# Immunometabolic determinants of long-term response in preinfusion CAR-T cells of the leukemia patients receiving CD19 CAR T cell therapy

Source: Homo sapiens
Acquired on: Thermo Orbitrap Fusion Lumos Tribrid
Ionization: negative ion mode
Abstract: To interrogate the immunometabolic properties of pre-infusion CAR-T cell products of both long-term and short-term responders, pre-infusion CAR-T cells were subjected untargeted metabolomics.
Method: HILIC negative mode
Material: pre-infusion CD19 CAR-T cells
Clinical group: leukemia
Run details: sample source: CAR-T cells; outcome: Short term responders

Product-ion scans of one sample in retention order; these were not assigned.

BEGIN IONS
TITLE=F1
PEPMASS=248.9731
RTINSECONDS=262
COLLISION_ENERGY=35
55.0305 8
59.0135 17
61.9880 18
70.0188 8
79.9571 10
112.9854 16
178.9830 10
238.9164 9
248.9727 999
END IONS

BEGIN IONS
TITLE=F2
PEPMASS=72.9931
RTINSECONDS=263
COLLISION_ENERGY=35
52.9002 245
72.9928 999
END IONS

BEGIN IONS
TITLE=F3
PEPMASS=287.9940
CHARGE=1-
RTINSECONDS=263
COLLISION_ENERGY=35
59.0135 999
60.0169 130
203.9726 42
204.9732 93
228.9740 62
END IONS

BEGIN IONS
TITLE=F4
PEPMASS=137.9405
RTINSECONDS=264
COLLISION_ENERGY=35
108.0213 59
111.9370 999
137.9400 280
END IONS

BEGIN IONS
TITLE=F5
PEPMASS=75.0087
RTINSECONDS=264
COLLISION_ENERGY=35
50.7146 59
75.0084 999
END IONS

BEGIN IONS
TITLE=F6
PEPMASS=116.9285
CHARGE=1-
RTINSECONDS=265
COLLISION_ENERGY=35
59.0135 85
75.0084 46
99.9254 999
116.9281 865
END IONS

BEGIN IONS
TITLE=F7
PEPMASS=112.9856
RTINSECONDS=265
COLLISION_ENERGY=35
68.9954 999
END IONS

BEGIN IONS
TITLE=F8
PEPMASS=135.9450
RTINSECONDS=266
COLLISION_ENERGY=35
109.9417 999
135.9447 287
END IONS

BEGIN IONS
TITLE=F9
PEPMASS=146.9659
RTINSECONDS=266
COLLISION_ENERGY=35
61.9881 999
END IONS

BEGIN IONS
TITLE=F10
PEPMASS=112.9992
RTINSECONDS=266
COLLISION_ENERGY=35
68.9954 999
END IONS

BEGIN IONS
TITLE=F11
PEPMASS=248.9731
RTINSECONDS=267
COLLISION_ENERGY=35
55.9683 9
59.0133 10
61.9880 27
68.9955 9
79.9570 11
85.0159 10
92.1041 9
248.9727 999
END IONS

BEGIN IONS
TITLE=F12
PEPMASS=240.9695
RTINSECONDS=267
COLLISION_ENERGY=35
59.0135 999
61.9880 113
END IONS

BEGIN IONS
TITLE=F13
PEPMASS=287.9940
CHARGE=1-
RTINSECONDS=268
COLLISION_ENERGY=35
59.0135 999
60.0168 114
204.9732 79
228.9738 69
END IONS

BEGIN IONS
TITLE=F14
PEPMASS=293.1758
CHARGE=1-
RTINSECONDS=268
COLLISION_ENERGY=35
61.9881 47
71.0137 43
136.0891 45
192.1151 87
193.1596 122
205.1228 55
214.9136 55
220.1463 479
221.1542 999
232.9243 92
236.1051 564
249.1852 44
274.8802 122
293.1757 111
END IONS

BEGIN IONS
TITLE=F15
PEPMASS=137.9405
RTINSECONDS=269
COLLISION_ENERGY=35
108.0213 69
111.9371 999
137.9400 274
END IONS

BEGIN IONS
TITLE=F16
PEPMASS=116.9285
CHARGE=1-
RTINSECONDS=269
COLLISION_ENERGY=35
59.0135 107
73.0291 44
75.0084 43
99.9254 999
116.9280 845
END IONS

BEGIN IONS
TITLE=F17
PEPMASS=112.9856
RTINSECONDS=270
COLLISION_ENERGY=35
68.9955 999
END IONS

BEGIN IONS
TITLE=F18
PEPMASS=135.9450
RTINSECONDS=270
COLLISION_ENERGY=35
109.9417 999
135.9446 275
END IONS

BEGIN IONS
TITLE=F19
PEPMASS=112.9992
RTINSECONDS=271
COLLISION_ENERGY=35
68.9954 999
END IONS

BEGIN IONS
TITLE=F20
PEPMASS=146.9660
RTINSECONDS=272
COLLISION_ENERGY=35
61.9881 999
END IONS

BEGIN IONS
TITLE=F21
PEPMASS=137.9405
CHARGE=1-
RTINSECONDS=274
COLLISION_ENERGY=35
108.0214 102
111.9371 999
137.9401 292
END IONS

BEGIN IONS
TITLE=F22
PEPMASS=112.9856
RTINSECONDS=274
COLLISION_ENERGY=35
68.9954 999
END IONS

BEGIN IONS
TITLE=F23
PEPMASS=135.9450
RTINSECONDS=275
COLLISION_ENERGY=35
92.0252 86
93.0285 56
109.9418 999
135.9448 279
END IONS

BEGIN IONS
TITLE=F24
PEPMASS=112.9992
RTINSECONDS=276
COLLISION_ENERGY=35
68.9955 999
END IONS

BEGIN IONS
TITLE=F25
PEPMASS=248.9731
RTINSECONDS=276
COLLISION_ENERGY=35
61.9881 20
112.9851 26
116.1526 10
118.8767 11
161.1425 11
198.0961 12
204.9809 15
236.9527 11
248.9727 999
END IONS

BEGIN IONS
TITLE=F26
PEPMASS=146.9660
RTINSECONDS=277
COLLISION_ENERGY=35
61.9880 999
END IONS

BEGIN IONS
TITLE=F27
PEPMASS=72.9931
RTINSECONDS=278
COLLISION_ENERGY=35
50.7142 838
50.7880 303
55.8286 295
72.9927 999
END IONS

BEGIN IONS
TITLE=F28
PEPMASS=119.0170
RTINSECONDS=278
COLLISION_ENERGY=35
59.0135 999
END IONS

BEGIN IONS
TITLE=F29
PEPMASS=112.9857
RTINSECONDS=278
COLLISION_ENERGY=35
68.9954 999
END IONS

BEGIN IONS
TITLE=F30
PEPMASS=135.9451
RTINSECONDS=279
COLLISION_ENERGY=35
65.0142 43
92.0252 142
93.0285 114
109.9417 999
135.9447 276
END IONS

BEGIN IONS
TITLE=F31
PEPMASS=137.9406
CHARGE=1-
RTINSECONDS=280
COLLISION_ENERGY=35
108.0213 78
111.9371 999
137.9400 299
END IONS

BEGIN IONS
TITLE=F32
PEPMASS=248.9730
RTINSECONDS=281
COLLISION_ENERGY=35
59.0135 14
61.9881 15
68.9956 18
78.0415 12
99.1377 14
112.9853 19
204.9813 17
205.1597 14
248.9727 999
END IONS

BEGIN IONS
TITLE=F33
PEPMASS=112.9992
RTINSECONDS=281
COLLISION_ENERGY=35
68.9954 999
END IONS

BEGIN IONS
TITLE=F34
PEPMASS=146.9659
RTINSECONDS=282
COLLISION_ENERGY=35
61.9880 999
END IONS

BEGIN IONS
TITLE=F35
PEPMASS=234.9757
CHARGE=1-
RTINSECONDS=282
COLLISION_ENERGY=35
59.0135 999
87.9828 44
131.9721 96
174.9537 47
175.9621 68
177.0916 73
214.9136 44
216.9102 198
END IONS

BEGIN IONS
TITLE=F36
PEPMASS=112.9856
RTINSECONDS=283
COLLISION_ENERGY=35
68.9954 999
END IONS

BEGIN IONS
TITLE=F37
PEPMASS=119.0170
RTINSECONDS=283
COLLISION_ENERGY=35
59.0135 999
END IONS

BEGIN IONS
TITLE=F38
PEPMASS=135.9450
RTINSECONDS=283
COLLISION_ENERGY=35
92.0251 142
93.0284 106
109.9417 999
135.9446 285
END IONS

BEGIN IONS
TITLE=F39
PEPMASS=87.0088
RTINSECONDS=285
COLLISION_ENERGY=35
79.4043 214
87.0085 999
END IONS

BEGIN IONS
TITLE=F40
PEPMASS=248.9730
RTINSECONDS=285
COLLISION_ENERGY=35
59.0136 19
61.9881 24
91.9567 15
110.9215 16
204.9809 18
214.1304 16
248.9727 999
END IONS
